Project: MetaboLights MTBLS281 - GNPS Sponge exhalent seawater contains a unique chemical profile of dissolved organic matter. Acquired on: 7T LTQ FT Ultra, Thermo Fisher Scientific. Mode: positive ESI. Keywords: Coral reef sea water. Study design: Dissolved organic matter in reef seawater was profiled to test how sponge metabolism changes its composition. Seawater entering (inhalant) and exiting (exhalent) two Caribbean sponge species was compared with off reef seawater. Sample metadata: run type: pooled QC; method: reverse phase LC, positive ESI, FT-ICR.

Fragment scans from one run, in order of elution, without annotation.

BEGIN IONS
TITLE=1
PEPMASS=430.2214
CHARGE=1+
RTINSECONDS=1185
413.144 13
412.219 100
411.274 14
394.227 19
384.120 12
366.357 9
356.147 8
348.033 9
222.093 9
191.060 10
END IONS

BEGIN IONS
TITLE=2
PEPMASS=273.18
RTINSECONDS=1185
273.183 15
256.059 16
255.073 100
245.102 15
237.137 12
229.012 13
227.136 12
213.123 10
167.039 11
132.942 29
END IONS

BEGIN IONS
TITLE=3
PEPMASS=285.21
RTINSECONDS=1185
268.147 6
267.098 100
257.134 9
249.247 13
243.210 7
240.986 5
239.189 13
227.117 5
197.239 5
END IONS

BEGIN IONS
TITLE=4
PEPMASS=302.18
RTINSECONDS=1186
285.010 7
284.035 62
283.106 6
270.039 5
258.200 5
256.112 59
242.295 5
232.002 100
215.035 21
186.057 14
END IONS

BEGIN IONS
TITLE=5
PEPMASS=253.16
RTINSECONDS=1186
235.119 100
207.151 8
203.207 39
201.127 11
192.998 26
191.063 11
181.052 7
163.080 8
150.957 8
146.984 18
END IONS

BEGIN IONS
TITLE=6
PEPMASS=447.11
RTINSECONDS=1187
433.193 24
432.191 100
431.190 13
429.210 76
428.177 41
417.106 17
411.140 16
403.021 11
401.003 19
383.026 10
END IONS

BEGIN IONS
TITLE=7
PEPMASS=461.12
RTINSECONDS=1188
444.124 12
443.097 100
442.299 32
425.207 21
424.250 7
415.098 15
401.199 8
397.155 9
333.075 13
315.274 9
END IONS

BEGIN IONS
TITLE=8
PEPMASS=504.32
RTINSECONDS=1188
487.053 99
486.200 100
469.232 64
468.176 24
459.171 21
441.290 33
377.325 22
376.173 31
325.238 47
307.206 20
END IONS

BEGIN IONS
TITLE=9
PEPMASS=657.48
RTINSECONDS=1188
640.510 26
639.948 25
639.255 100
621.110 52
613.203 33
597.141 23
595.435 26
581.224 19
529.128 45
407.173 15
END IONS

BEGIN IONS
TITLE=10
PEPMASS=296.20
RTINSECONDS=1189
278.990 37
278.041 100
277.203 9
261.270 11
260.132 10
254.241 8
251.184 34
250.133 17
237.096 9
206.050 8
END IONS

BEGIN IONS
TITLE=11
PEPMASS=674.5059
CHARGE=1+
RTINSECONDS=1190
657.240 100
656.199 33
639.253 29
638.314 11
630.610 7
621.190 10
594.168 7
555.166 8
547.255 13
546.100 8
END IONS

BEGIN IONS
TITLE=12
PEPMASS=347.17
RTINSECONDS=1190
329.095 100
328.173 9
319.190 7
315.088 7
311.206 13
303.100 10
301.188 19
287.093 11
273.015 17
259.054 22
END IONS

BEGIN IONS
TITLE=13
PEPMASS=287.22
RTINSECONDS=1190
269.103 100
259.112 7
251.179 13
245.132 5
241.066 10
229.103 8
END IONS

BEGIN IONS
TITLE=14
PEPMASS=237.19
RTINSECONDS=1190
219.041 100
209.045 7
200.955 11
195.101 10
193.227 5
191.055 14
177.102 18
167.145 14
163.138 9
122.985 7
END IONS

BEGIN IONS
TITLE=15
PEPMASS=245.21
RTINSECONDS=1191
228.175 9
227.055 100
216.961 10
203.139 18
199.161 9
189.244 6
184.954 7
161.026 4
END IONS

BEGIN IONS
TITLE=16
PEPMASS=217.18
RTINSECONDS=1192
202.108 11
199.027 100
189.070 42
175.984 9
175.030 37
173.100 9
171.144 14
161.048 17
159.138 13
157.135 14
END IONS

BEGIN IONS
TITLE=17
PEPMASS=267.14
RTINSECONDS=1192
249.076 100
239.083 7
231.080 5
225.092 7
221.094 61
207.125 6
193.024 10
181.023 11
153.002 23
END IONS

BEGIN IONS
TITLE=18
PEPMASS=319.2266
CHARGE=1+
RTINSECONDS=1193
301.066 100
283.163 20
275.175 5
273.153 22
259.202 15
255.195 7
241.162 6
231.060 6
215.151 4
191.073 4
END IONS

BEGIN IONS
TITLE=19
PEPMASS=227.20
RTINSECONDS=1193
209.120 100
199.071 8
191.063 23
184.928 8
181.062 4
171.166 5
END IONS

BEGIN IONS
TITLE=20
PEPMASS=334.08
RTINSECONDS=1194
317.112 37
316.193 100
315.163 84
306.151 12
290.232 17
288.986 24
288.089 18
287.223 20
272.063 15
271.291 12
END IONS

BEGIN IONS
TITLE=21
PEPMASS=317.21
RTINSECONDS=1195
299.069 100
289.178 7
284.957 7
281.176 17
273.258 6
271.114 24
257.213 12
255.158 6
253.255 8
219.169 7
END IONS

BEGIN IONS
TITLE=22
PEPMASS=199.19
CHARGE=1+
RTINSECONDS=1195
184.078 19
181.109 100
171.056 24
163.147 25
158.009 14
157.026 29
110.984 18
107.052 14
98.061 23
96.941 22
END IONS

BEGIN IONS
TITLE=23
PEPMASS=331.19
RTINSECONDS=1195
314.102 9
313.103 100
303.089 7
295.222 21
285.254 9
271.026 4
267.128 6
243.075 4
END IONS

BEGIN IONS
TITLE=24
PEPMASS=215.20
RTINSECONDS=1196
197.064 100
187.104 11
183.088 7
179.006 7
173.113 7
171.136 6
155.033 6
END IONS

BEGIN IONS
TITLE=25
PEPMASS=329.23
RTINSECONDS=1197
312.217 9
311.154 100
293.080 15
284.964 5
284.072 7
283.120 14
269.121 7
253.161 5
209.190 4
202.123 6
END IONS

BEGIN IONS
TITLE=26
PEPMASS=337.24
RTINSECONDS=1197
320.193 9
319.060 100
316.305 5
301.119 29
293.316 5
291.126 15
283.324 4
277.148 8
209.246 5
193.099 4
END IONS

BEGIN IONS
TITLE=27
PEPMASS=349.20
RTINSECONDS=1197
332.080 9
331.114 100
330.325 11
321.239 6
313.103 24
304.371 6
303.021 14
289.144 10
222.186 5
221.170 8
END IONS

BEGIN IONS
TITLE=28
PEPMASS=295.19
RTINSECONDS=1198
295.191 10
277.079 100
267.105 12
259.239 10
251.221 7
249.175 21
239.079 42
237.140 10
225.084 6
221.056 71
END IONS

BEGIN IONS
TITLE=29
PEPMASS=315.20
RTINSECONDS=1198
297.849 5
297.094 100
287.269 10
279.157 14
273.036 4
269.240 17
255.272 4
251.141 6
243.128 5
241.067 10
END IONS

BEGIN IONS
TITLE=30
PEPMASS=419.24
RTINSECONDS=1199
402.258 17
401.097 100
383.350 16
375.315 6
374.236 7
373.002 11
359.244 9
357.255 5
295.248 7
291.083 16
END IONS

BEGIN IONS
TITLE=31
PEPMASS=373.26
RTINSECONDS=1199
356.035 10
355.077 100
354.309 8
341.049 24
337.182 8
328.198 7
327.182 9
323.002 16
309.229 7
303.106 9
END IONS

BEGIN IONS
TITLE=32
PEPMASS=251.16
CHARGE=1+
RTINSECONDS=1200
233.074 88
205.105 58
201.099 18
200.133 19
195.029 9
191.013 100
179.080 11
176.936 11
163.010 13
148.965 17
END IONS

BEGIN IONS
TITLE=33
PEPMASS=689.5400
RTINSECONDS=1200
672.288 17
671.127 100
654.189 14
653.369 16
645.443 10
644.891 10
631.237 9
628.518 10
627.274 14
561.578 12
END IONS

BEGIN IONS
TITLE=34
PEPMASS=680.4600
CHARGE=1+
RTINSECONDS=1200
663.272 100
662.730 36
662.190 78
661.669 43
637.191 41
636.164 36
621.203 41
618.203 53
553.222 49
262.154 27
END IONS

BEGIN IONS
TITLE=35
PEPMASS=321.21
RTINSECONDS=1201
303.139 100
289.188 6
285.120 19
275.204 19
265.318 8
261.290 5
259.189 5
257.174 6
233.160 8
229.216 5
END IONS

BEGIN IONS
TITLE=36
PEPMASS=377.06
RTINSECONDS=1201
359.070 100
358.172 25
341.072 9
333.179 8
331.053 12
317.161 6
313.077 7
249.220 27
231.129 7
220.893 9
END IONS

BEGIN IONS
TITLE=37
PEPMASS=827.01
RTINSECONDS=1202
808.997 100
808.295 55
737.274 23
723.387 19
655.339 19
555.220 17
545.256 17
509.185 20
367.058 26
355.356 35
END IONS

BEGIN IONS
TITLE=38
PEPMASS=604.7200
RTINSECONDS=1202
587.189 72
586.247 100
585.655 17
569.222 25
568.247 26
561.176 21
551.252 39
542.517 16
541.148 42
477.074 16
END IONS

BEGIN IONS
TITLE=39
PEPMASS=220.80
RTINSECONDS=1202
204.116 20
203.108 100
202.046 53
192.966 13
179.047 40
178.152 26
177.055 24
175.115 27
165.193 16
161.082 26
END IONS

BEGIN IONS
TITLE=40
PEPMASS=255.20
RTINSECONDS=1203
238.186 5
237.036 100
227.195 10
213.073 12
211.153 5
209.224 8
199.166 9
196.954 5
183.062 13
147.086 6
END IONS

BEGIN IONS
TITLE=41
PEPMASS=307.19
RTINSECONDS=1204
290.030 8
289.089 100
288.185 6
278.963 8
271.078 19
261.139 27
249.104 8
243.171 7
219.179 11
195.065 8
END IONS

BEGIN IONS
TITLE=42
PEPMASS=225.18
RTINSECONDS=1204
210.254 10
208.070 14
207.085 100
189.140 42
183.980 10
183.047 17
179.147 16
164.982 29
149.134 17
96.886 11
END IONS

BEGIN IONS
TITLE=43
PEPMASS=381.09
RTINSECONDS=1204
363.101 100
362.256 7
349.018 6
345.054 15
340.044 8
335.105 27
321.299 5
317.273 9
252.983 4
225.004 6
END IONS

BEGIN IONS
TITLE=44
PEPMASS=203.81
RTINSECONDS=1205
186.052 100
184.931 36
176.036 22
175.014 29
168.081 45
162.013 17
161.131 36
147.012 22
133.061 14
126.064 63
END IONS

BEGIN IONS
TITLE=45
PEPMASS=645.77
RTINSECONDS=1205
627.952 39
627.053 100
609.014 20
601.151 19
600.474 16
592.451 11
543.179 11
518.250 12
517.230 43
471.307 10
END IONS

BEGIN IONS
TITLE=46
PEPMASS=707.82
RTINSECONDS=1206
693.806 21
690.224 41
689.318 100
672.080 42
671.339 19
669.335 19
663.097 17
662.046 14
507.739 17
449.352 18
END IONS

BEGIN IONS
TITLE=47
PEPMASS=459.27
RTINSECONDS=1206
442.131 12
441.129 100
440.159 17
423.306 21
415.175 8
414.270 7
413.215 12
395.128 8
331.177 19
313.131 7
END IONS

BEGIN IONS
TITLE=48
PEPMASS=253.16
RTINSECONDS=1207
235.071 59
225.123 58
221.025 15
207.103 13
203.154 57
201.144 8
180.997 100
179.051 22
147.009 21
124.982 10
END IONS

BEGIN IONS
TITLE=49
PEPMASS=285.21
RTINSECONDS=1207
268.075 6
267.027 100
257.194 9
249.022 15
243.028 7
239.054 10
229.066 30
225.102 6
185.194 5
173.142 4
END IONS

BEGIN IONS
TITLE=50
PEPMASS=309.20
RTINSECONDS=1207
292.154 5
291.114 100
281.075 8
273.158 11
263.247 10
251.121 5
249.098 5
END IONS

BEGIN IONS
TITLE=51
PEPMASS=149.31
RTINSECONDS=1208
134.041 5
132.829 14
130.949 63
120.981 100
108.054 24
107.058 53
105.936 10
93.085 21
80.974 12
78.918 5
END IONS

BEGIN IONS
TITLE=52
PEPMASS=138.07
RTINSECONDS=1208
121.031 42
120.061 36
117.135 15
110.001 39
95.919 100
95.009 13
94.036 14
81.979 11
68.992 5
END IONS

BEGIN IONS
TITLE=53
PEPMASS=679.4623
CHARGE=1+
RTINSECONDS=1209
679.468 100
662.347 8
661.154 12
651.136 3
643.183 3
633.236 3
551.197 2
331.387 4
329.233 2
259.105 2
END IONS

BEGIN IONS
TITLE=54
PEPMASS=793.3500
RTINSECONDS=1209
775.373 100
774.814 67
742.229 37
733.444 33
729.387 34
725.040 43
571.057 32
552.406 36
525.382 30
517.011 53
END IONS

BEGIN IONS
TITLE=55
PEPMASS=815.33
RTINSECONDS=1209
796.937 52
729.257 100
711.131 82
643.406 50
625.284 56
557.210 38
539.103 46
471.239 40
453.181 60
367.199 29
END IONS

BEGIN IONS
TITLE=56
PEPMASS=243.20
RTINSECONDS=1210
225.101 100
215.100 5
207.201 21
201.123 7
197.037 5
189.070 6
169.052 5
END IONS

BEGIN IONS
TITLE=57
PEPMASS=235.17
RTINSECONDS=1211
218.063 8
217.018 100
206.970 15
193.107 28
189.209 14
179.029 36
175.014 15
165.078 13
160.977 10
151.100 7
END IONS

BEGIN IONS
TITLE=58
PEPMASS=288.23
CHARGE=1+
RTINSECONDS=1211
271.052 9
270.049 100
260.192 11
252.105 11
246.017 6
244.191 15
243.117 9
242.248 9
229.220 8
228.112 10
END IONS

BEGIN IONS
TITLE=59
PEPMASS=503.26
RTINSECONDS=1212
486.166 7
485.132 100
467.204 12
458.961 13
457.273 8
449.435 6
443.375 6
376.104 7
375.086 26
345.198 7
END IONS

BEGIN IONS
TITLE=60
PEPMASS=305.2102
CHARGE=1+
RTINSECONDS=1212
287.992 9
287.099 100
286.310 5
277.128 6
269.121 13
259.195 15
249.069 5
245.065 5
241.204 7
203.154 4
END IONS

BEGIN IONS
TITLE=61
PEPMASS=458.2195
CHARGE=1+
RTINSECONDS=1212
441.244 18
440.181 100
439.211 30
423.067 10
422.112 58
414.158 23
412.230 8
395.444 8
239.953 8
219.142 12
END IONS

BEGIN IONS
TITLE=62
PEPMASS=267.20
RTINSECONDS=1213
250.222 6
249.031 100
239.138 9
231.075 12
225.209 8
223.117 11
220.978 14
211.123 6
193.033 6
118.960 8
END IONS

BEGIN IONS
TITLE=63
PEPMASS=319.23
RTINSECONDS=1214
302.075 7
301.161 100
283.097 42
277.059 8
275.247 8
273.134 30
259.181 14
255.144 9
241.143 7
235.185 6
END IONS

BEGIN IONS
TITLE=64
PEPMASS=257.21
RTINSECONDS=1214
242.983 5
240.005 14
239.027 100
229.199 17
225.126 50
220.965 13
215.155 7
213.171 7
211.085 15
201.044 7
END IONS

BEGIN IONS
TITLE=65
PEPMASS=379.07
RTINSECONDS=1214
362.146 9
361.079 100
360.164 32
347.118 8
343.308 8
335.154 10
333.047 17
315.129 7
251.126 7
233.038 7
END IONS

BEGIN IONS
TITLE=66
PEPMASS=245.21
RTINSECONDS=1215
230.268 8
228.160 17
227.062 100
217.076 22
213.045 26
209.059 12
203.095 21
200.088 9
189.087 10
185.152 22
END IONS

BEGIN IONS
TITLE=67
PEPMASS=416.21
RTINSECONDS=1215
399.125 44
398.197 100
397.241 23
371.069 42
370.072 13
357.218 40
355.094 17
352.855 20
352.200 19
339.099 18
END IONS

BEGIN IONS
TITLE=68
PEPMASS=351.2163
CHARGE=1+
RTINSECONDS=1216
334.157 10
333.089 100
332.068 5
315.135 18
309.165 5
305.150 26
297.260 5
292.941 4
291.188 11
265.098 26
END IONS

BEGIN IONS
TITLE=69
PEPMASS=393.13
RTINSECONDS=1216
375.100 100
374.263 18
365.108 7
361.086 11
357.065 13
349.235 15
347.202 15
334.055 11
333.111 14
268.113 14
END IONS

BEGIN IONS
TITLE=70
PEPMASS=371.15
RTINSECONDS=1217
356.967 6
354.126 4
353.116 37
352.157 5
339.134 100
335.248 5
325.188 8
321.091 15
246.130 79
245.113 7
END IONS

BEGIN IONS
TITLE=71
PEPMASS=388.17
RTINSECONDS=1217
371.016 100
370.271 36
353.100 6
352.112 6
344.033 4
343.120 4
339.072 22
246.081 6
END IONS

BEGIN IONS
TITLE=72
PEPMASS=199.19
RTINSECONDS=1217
181.068 100
171.163 42
163.172 22
157.054 54
153.005 29
143.098 27
97.991 19
96.995 32
95.942 22
84.098 17
END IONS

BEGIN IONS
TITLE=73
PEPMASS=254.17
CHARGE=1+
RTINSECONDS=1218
237.193 29
236.060 90
208.072 20
204.036 100
203.065 19
202.213 20
182.087 34
162.187 18
148.061 33
146.986 21
END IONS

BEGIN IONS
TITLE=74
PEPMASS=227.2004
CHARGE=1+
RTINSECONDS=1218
209.137 100
199.109 4
191.131 24
171.056 5
143.097 4
END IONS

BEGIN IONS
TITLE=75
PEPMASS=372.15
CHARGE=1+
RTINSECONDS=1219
355.033 23
354.173 51
353.167 40
340.125 86
339.023 54
335.268 11
327.115 19
322.142 12
247.089 57
246.035 100
END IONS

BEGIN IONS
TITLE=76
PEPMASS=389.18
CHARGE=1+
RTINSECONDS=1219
372.045 100
371.104 88
357.198 7
353.117 13
345.294 8
343.053 15
340.161 22
329.242 11
327.138 7
262.135 7
END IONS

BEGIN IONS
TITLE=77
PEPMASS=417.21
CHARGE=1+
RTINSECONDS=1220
400.117 8
399.166 100
398.151 15
381.151 17
373.186 15
372.271 7
371.207 21
353.232 7
340.105 7
289.067 6
END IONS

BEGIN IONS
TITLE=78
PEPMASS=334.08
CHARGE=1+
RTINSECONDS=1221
317.276 7
316.095 100
315.186 58
306.237 18
290.302 7
289.098 13
288.083 19
287.224 8
273.267 8
261.221 8
END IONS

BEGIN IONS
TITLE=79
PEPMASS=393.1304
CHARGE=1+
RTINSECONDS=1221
377.252 45
376.166 100
375.290 27
365.693 15
349.203 18
347.990 10
332.146 10
331.362 14
330.276 10
269.056 13
END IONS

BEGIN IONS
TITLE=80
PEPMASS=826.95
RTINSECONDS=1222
809.010 84
790.215 98
789.098 52
781.326 48
772.132 45
749.430 46
743.343 100
742.059 48
555.158 53
453.201 95
END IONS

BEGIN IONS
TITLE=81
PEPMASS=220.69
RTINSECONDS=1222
204.132 19
203.076 88
201.996 100
185.180 13
179.098 30
178.191 34
177.010 27
176.145 18
175.145 26
160.976 21
END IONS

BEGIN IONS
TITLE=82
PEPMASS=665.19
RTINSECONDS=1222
647.947 20
647.168 100
646.517 57
621.278 54
620.344 14
619.099 23
604.215 15
565.343 23
502.041 14
442.675 27
END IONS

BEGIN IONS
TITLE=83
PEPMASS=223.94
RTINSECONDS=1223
207.112 22
206.071 58
205.028 100
195.158 17
182.906 47
181.163 15
178.119 23
177.044 51
164.966 43
163.122 67
END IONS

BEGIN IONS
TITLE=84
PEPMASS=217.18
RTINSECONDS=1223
200.038 10
199.070 100
189.088 48
176.053 13
175.072 64
173.152 17
171.024 14
161.123 16
159.011 8
146.957 8
END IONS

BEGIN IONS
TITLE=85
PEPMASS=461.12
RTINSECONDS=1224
443.118 100
442.116 28
425.167 31
417.279 7
416.333 22
415.205 14
414.660 9
407.221 7
333.258 15
315.124 7
END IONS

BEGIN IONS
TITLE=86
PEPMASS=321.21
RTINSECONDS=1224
304.098 5
303.126 100
285.216 14
277.132 7
275.184 14
261.221 9
247.009 6
195.085 5
END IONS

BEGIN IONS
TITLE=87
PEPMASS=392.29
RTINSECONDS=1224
375.287 34
374.145 100
356.253 15
348.111 20
347.083 15
346.207 12
280.006 12
267.857 15
261.876 12
148.958 31
END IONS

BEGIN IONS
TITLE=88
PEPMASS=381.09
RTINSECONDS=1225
363.059 100
362.326 12
345.234 10
340.022 5
337.067 5
336.191 5
335.228 6
321.169 10
252.920 14
235.101 7
END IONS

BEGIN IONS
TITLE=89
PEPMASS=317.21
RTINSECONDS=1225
300.156 5
299.067 100
289.095 12
281.126 15
275.099 11
273.133 6
271.059 25
257.134 8
229.211 5
189.156 6
END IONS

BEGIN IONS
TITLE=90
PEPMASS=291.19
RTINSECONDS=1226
274.122 14
273.048 100
263.112 7
261.182 7
255.181 16
249.097 6
247.119 9
231.100 10
205.030 6
203.082 9
END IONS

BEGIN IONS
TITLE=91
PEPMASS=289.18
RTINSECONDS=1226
271.250 100
270.244 10
261.120 12
247.151 9
245.099 10
243.059 18
227.144 53
107.067 7
105.989 71
87.951 15
END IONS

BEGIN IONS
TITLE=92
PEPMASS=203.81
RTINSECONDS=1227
186.020 100
185.044 25
176.118 19
175.101 32
167.898 42
162.068 20
160.975 40
147.045 33
133.141 17
126.060 53
END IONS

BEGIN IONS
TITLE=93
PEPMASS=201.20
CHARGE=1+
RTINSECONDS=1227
182.995 61
173.087 36
171.220 16
159.964 30
159.132 100
144.994 42
131.072 21
86.006 26
85.024 15
71.940 28
END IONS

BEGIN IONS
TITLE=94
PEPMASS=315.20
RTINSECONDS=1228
297.094 100
287.235 7
279.163 14
271.230 7
269.223 13
254.978 7
251.159 7
241.124 11
237.220 8
203.102 9
END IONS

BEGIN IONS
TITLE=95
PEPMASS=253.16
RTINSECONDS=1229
235.101 100
207.068 18
203.095 94
191.161 41
181.097 17
163.111 19
149.133 21
147.121 35
137.059 17
133.070 15
END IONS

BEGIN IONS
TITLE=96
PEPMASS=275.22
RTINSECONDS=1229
258.132 7
257.031 100
247.126 7
239.049 14
233.163 5
229.159 21
225.132 43
215.185 10
211.161 6
145.022 5
END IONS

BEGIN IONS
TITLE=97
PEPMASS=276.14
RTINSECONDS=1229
258.116 100
248.174 14
240.255 8
234.213 7
232.005 10
231.121 7
226.118 23
216.083 11
206.053 5
203.020 5
END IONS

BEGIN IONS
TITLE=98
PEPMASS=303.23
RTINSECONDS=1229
286.140 5
285.157 100
275.271 8
271.167 6
267.188 11
257.238 18
249.272 5
245.136 5
243.167 7
241.130 5
END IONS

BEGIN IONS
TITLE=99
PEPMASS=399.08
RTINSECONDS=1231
380.894 100
363.079 8
353.991 15
352.985 14
339.117 6
272.157 5
271.218 10
253.983 11
253.145 13
225.120 6
END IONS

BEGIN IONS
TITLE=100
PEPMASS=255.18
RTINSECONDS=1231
237.126 100
205.132 25
199.018 8
195.005 6
165.059 8
151.066 34
149.085 6
137.116 9
108.942 11
95.016 10
END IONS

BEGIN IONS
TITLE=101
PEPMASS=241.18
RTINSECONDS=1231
224.100 5
222.971 100
213.168 10
209.137 6
205.153 19
199.941 5
199.205 8
195.142 6
185.108 5
177.099 20
END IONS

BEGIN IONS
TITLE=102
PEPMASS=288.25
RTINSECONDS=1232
271.098 4
270.185 22
227.102 52
105.995 100
87.920 17
END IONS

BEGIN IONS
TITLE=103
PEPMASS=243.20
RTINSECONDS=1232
225.021 100
215.078 5
207.108 56
189.233 6
END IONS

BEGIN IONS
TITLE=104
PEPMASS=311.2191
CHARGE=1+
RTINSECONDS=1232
294.005 10
293.129 100
283.010 11
278.916 4
275.016 14
267.059 9
265.147 10
252.195 6
251.160 6
237.184 5
END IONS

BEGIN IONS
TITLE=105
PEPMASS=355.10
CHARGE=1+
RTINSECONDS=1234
338.048 45
337.056 100
336.109 12
319.072 10
210.089 12
209.114 21
192.047 9
191.105 14
174.073 11
173.082 21
END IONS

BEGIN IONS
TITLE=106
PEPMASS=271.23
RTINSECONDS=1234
254.101 5
253.024 68
243.017 16
235.130 8
229.075 13
225.073 100
214.973 20
211.042 7
207.047 7
203.058 10
END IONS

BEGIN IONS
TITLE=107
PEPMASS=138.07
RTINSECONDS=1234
121.160 66
120.014 50
109.965 36
96.863 100
95.964 68
81.910 17
80.110 5
END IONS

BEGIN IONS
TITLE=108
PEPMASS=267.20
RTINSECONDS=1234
249.143 100
231.164 16
225.092 18
223.081 21
221.109 12
210.948 6
207.058 6
203.068 6
197.001 4
183.077 7
END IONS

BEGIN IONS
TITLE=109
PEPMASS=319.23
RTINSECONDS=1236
301.080 100
291.110 6
283.186 18
277.147 8
275.145 8
273.122 36
259.088 7
255.172 6
245.269 5
235.267 9
END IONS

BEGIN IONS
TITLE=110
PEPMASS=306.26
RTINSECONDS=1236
289.057 100
288.086 90
285.182 6
278.118 10
264.228 6
261.984 6
261.075 14
260.130 8
247.205 11
179.987 6
END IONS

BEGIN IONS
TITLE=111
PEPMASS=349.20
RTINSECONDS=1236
332.086 7
331.160 100
330.318 10
313.166 15
306.275 4
305.140 6
303.059 18
289.153 8
285.176 5
275.293 5
END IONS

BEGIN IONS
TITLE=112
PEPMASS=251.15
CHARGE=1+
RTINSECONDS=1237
233.071 14
205.095 7
195.032 17
191.077 10
182.042 100
180.954 10
163.109 4
END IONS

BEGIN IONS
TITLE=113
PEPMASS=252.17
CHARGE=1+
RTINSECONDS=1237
234.118 28
224.039 6
206.106 7
196.017 13
195.034 7
192.025 10
191.140 4
183.106 83
182.052 100
181.118 12
END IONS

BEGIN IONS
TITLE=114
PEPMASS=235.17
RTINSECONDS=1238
218.148 13
217.090 100
207.194 23
199.227 6
193.981 7
193.061 16
189.053 20
179.000 53
175.132 15
163.081 28
END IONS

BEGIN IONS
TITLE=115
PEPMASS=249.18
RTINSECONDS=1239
231.918 12
231.011 100
221.119 28
217.050 7
208.081 6
207.030 8
203.237 12
192.919 14
189.124 11
161.079 7
END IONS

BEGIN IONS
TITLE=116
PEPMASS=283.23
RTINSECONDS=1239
265.959 7
265.147 100
255.053 5
251.118 4
249.079 7
247.245 18
240.985 7
236.977 7
227.035 4
223.198 7
END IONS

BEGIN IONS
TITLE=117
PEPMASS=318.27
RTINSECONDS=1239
318.266 14
301.001 16
300.077 100
282.242 5
274.151 6
273.126 7
272.204 9
253.941 5
244.251 5
214.106 5
END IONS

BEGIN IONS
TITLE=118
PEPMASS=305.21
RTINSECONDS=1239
288.082 5
287.096 100
286.161 5
277.043 6
275.135 6
269.184 11
259.134 20
249.177 7
244.925 5
189.197 5
END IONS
